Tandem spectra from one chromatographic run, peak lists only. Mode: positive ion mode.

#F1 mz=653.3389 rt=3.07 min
strong (>30%): 653.333
medium (5-30%): 117.056 166.085 187.067 201.096 229.122 264.064 289.032 316.843 345.132 351.949 366.110 368.875 376.153 413.989 418.835 420.012 436.957 441.897 461.022 473.014 479.485 484.261 489.981 504.809 517.362 517.543 544.535 550.012 552.637 586.360 588.375 595.284 603.112 609.076 650.746

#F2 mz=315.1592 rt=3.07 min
strong (>30%): 233.141 286.926 315.155
medium (5-30%): 89.059 102.092 111.046 113.893 133.090 161.064 174.078 174.107 177.119 189.042 196.088 207.063 207.151 225.067 232.131 233.071 251.071 255.016 256.155 258.081 271.150 277.106 293.136 302.927 310.948 313.179

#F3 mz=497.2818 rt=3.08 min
strong (>30%): 145.066 147.047 189.092 191.073 235.097
medium (5-30%): 77.007 87.949 95.021 101.047 103.020 121.032 123.115 135.047 146.071 148.044 149.041 149.063 150.069 159.116 165.079 234.129 262.851 277.161 279.127 279.161 297.139 303.083 321.130 322.176 325.063 326.111 397.370 434.984 478.449 495.280 497.276

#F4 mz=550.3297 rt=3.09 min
strong (>30%): 147.047 148.051 497.273 550.329
medium (5-30%): 77.006 121.036 134.085 135.054 145.071 146.073 178.903 189.098 190.093 192.084 227.071 234.080 235.098 251.097 279.123 281.078 286.133 291.034 297.681 325.031 334.864 367.173 415.030 457.213 457.702 486.334 488.762 498.283 526.988 528.007 537.275 547.211

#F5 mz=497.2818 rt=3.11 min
strong (>30%): 145.068 147.046 165.056 191.071
medium (5-30%): 77.011 82.064 88.931 95.017 96.080 101.042 103.021 120.019 121.036 148.050 167.050 181.051 189.092 190.089 192.078 219.122 233.119 234.117 235.092 254.924 268.026 277.167 321.091 322.169 338.042 365.255 411.714 481.993 494.292 495.276 495.311 497.277

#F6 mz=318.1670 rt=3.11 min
strong (>30%): 80.051 89.060 102.064 133.085 155.099 177.115 181.048 221.139 244.121 287.055 318.168
medium (5-30%): 87.912 111.073 124.081 133.104 134.087 151.099 180.941 182.053 191.035 195.126 199.124 201.009 234.120 243.160 245.073 249.002 254.153 271.056 279.204 298.056 315.662

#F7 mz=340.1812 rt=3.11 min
strong (>30%): 340.178
weak (<5%): 131.071 133.090 144.075 155.070 155.110 174.118 201.003 206.114 210.113 219.119 221.827 227.101 241.029 241.141 242.997 262.799 295.178 300.026 302.927 306.994 329.175 329.686 330.182 335.899 337.675 338.168

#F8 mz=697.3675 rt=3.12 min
strong (>30%): 697.362
medium (5-30%): 287.051 478.341 579.149 635.404 678.334
weak (<5%): 136.075 246.114 258.717 274.090 315.111 330.157 341.043 347.175 349.971 367.063 373.185 411.827 415.237 452.204 461.980 505.408 506.997 508.453 523.278 525.610 532.124 569.232 577.509 578.690 590.998 597.237 617.593 624.338 652.935 665.199

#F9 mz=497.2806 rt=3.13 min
strong (>30%): 117.093 145.066 147.046 148.054 148.070 161.114 165.061 189.098 190.119 191.071 235.159 290.862 309.012 337.128 351.006 361.804 391.749 396.110 494.894
medium (5-30%): 102.042 113.054 190.097 191.102 211.095 218.025 231.108 234.994 235.098 268.048 279.128 321.840 323.090 420.245 450.058 454.135 495.261

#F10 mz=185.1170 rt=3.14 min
strong (>30%): 163.120 185.115
medium (5-30%): 84.957 121.104 123.117 126.960 127.099 141.961 145.929 150.096 153.053 155.046 160.991 161.971 162.012 162.050 164.115 170.962 180.019 181.008
weak (<5%): 137.977

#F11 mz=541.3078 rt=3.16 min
strong (>30%): 147.048 191.074
medium (5-30%): 103.020 104.026 117.044 145.067 148.052 165.079 190.094 192.077 221.149 233.122 235.102 236.108 253.137 267.167 279.125 291.042 297.143 321.182 324.150 351.155 367.181 395.478 405.780 414.314 485.164 498.653 498.988 499.288 500.013 507.992 510.007 527.747 539.290 541.302

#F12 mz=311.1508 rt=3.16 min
strong (>30%): 277.098 311.146
medium (5-30%): 121.038 121.854 135.040 155.070 162.126 175.978 195.084 212.162 217.113 227.068 228.064 230.990 235.104 237.103 251.204 254.065 260.782 278.341 280.902 290.231 291.191 293.009 293.146 295.062
weak (<5%): 252.824

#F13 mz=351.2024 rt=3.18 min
strong (>30%): 89.061 91.879 95.874 133.085 133.106 144.078 166.090 169.040 188.102 190.994 210.116 217.101 232.134 245.073 254.147 274.050 319.088 329.178
medium (5-30%): 87.041 90.058 121.027 140.053 173.064 175.095 176.985 177.112 178.114 189.009 221.137 238.130 248.036 261.127 283.190 284.177 310.094 339.107

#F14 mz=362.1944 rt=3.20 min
strong (>30%): 362.191
weak (<5%): 125.060 133.085 148.952 164.068 166.085 177.106 179.078 183.117 188.103 196.863 210.030 219.125 226.957 234.092 253.136 256.878 256.970 264.081 265.161 278.217 305.845 316.026 316.156 327.189 329.795 338.213 359.679 360.176 360.689

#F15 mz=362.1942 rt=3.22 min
strong (>30%): 362.193
medium (5-30%): 89.063 111.050 124.083 131.067 133.088 134.087 155.100 168.111 177.110 189.045 217.101 221.140 232.076 263.090 264.890 283.169 285.104 303.173 305.244 319.696 328.677 332.141 352.196 352.689 359.676 359.700 360.193
weak (<5%): 226.945 235.135 245.060 263.061 265.084 297.205 333.668 360.682

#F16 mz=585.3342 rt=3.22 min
strong (>30%): 147.048 191.075
medium (5-30%): 77.003 89.059 101.043 103.022 104.020 117.095 119.018 145.071 146.069 148.049 149.050 159.093 189.094 190.095 217.119 231.112 235.098 236.099 241.094 275.135 277.137 279.123 302.000 323.187 367.185 396.210 399.256 409.220 453.262 497.321 498.799 500.246 542.293 583.335

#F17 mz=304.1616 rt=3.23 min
strong (>30%): 117.066 147.049 177.114
medium (5-30%): 89.066 101.038 103.023 111.073 115.081 121.034 133.088 137.070 137.096 145.070 148.051 148.078 161.089 165.059 168.108 172.079 181.088 189.103 191.066 192.082 194.096 200.133 203.138 208.120 217.984 231.078 233.901 245.063 245.899 249.112 280.322 282.915 283.139

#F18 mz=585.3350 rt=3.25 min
strong (>30%): 145.067 147.048
medium (5-30%): 101.040 103.021 105.029 117.037 119.017 133.083 148.047 159.098 161.117 177.133 189.093 190.064 191.074 192.085 218.269 233.126 235.101 246.823 295.230 297.167 321.176 323.158 323.201 367.181 377.180 411.965 412.235 516.847 541.288 543.266 543.303 544.295 583.110 583.336

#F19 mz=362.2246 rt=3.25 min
strong (>30%): 89.061 133.086 155.100 177.112
medium (5-30%): 79.960 88.113 102.067 117.093 124.082 136.071 139.042 139.113 146.094 151.094 164.109 179.150 190.124 199.125 221.138 223.159 227.053 230.147 242.214 274.894 283.169 284.182 287.176 309.183 321.134 332.142 338.905 341.157 344.043 354.154 355.046

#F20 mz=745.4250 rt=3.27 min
strong (>30%): 745.419
weak (<5%): 87.045 110.080 115.863 177.114 208.066 251.147 259.085 271.108 281.825 303.135 310.864 388.147 395.801 400.051 401.161 432.991 437.156 442.362 495.106 496.279 502.796 568.231 587.112 615.085 631.265 676.786 685.344 687.359 697.493 715.312 730.369 743.392

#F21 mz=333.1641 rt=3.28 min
strong (>30%): 261.837 333.160
medium (5-30%): 86.922 89.059 119.047 133.086 147.053 155.096 166.092 166.154 175.093 177.109 188.099 189.102 190.994 199.128 202.104 216.121 217.051 217.098 218.107 225.041 226.104 227.056 237.890 238.121 253.105 260.965 270.009 283.179 305.143 321.890 324.171 327.168 331.169 331.213

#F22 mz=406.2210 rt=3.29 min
strong (>30%): 406.218
medium (5-30%): 395.723
weak (<5%): 89.059 129.059 133.083 142.100 148.181 175.092 181.048 197.106 210.113 219.122 232.128 269.081 270.126 272.137 274.136 285.171 286.176 288.144 301.036 306.903 307.172 359.379 373.711 374.150 378.954 381.883 384.398 387.688 395.231 403.713 404.705

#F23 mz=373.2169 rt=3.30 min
strong (>30%): 144.073 161.099 166.092 188.103 210.162 211.777 240.110 251.090 284.134 293.172 303.079 331.068 333.112 371.182 371.208
medium (5-30%): 193.089 219.119 266.160 280.911 298.207 313.189 361.774

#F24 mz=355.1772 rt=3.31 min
strong (>30%): 355.175
medium (5-30%): 121.034 124.079 155.100 164.102 177.109 188.040 188.106 189.009 216.129 243.230 245.873 254.141 283.162 287.146 310.173 313.207 326.168 344.150 344.670 346.160 348.187 353.155
weak (<5%): 100.994 144.075 147.043 257.232 258.027 262.129 266.949 285.181 313.179

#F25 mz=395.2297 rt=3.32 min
strong (>30%): 89.059 133.086 144.079 166.090 188.102 189.102 210.117 232.128 276.158
medium (5-30%): 86.033 90.061 111.909 145.082 146.090 155.099 173.080 180.957 211.115 217.139 221.155 239.148 266.773 298.174 309.186 318.200 327.801 329.189 335.691 347.186 351.200 351.692 363.152 374.146 384.250 395.225

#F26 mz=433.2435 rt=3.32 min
strong (>30%): 433.241
medium (5-30%): 89.057 251.033 252.134 346.693 361.933 388.092 391.189 392.192 415.221 417.095
weak (<5%): 99.913 123.042 163.112 184.898 189.045 212.130 213.058 213.119 214.178 216.126 233.065 297.160 302.332 323.015 334.118 369.119 375.910 377.164 377.350 412.691 414.204 417.148 430.739

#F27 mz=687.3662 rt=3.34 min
strong (>30%): 687.359
medium (5-30%): 145.068 147.039 191.066 469.750 498.831 527.953 531.977 580.644 595.130 606.405 646.321 647.367 669.325 670.092 670.361 673.397 674.383 685.346
weak (<5%): 103.024 119.014 167.083 278.975 317.006 411.194 475.158 497.290 562.184 600.708 627.090 627.344 628.366 645.308 671.375 677.464 684.383

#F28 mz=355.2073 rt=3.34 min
strong (>30%): 89.060 121.036 124.092 127.973 133.087 133.094 133.102 139.075 144.079 146.092 147.046 155.098 155.117 161.092 166.082 177.114 181.086 188.109 190.127 191.076 194.099 202.023 204.095 210.111 213.053 221.138 226.113 227.131 232.128 243.149 249.147 259.922 260.137 266.173 343.089 353.160

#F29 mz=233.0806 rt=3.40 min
strong (>30%): 233.080
medium (5-30%): 130.167 156.921 159.108 164.931 168.996 174.118 193.034

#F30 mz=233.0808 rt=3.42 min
strong (>30%): 135.116 166.808 217.080 222.957
medium (5-30%): 111.871

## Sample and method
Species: Homo sapiens
MS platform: maXis
Extract: ethanol-water (1:1)
Method: C18 reverse phase, ESI positive, maXis
Clinical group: healthy
Material: hand skin swab
Project: Trace detection of skin molecules on objects Volunteers 1-11 MS/MS Data
Keywords: proteomics
